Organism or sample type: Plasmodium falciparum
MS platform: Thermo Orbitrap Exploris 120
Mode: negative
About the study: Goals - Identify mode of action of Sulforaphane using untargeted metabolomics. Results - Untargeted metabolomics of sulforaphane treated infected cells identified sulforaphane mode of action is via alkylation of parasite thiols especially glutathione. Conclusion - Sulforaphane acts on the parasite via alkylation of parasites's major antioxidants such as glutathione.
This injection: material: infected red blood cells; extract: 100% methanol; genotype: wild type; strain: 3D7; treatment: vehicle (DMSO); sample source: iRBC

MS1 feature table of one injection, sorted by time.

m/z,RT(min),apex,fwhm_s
165.041,15.77,1.4e5,6
347.161,15.77,8.2e4,9
320.062,15.77,7.9e4,11
313.089,15.79,1.5e5,10
331.184,15.79,1.2e5,10
224.166,15.79,8.0e4,29
331.100,15.79,7.9e4,10
321.060,15.79,7.5e4,11
172.958,15.80,7.3e5,4
185.091,15.80,1.1e5,12
101.024,15.82,3.5e5,127
488.309,15.82,2.9e5,40
169.098,15.82,2.7e5,26
611.403,15.82,1.4e5,26
195.051,15.82,6.9e4,30
191.056,15.82,6.4e4,45
243.081,15.82,6.3e4,17
187.061,15.83,8.8e4,118
80.965,15.90,4.5e5,249
121.041,15.97,1.3e5,25
548.312,15.97,8.2e4,43
116.929,16.02,5.9e5,7
195.906,16.17,4.6e5,4
272.883,16.17,2.7e5,4
192.911,16.17,1.5e5,4
90.971,16.19,2.1e5,103
208.934,16.24,7.6e4,29
166.054,16.25,3.8e5,48
80.965,16.27,4.1e5,99
195.906,16.31,7.6e5,4
272.883,16.31,4.0e5,4
192.911,16.31,2.3e5,4
569.265,16.31,2.1e5,4
117.929,16.31,1.9e5,4
196.903,16.31,1.1e5,5
485.160,16.31,8.4e4,4
118.918,16.31,8.1e4,5
273.883,16.31,6.9e4,5
284.920,16.31,6.5e4,6
95.976,16.33,6.9e4,29
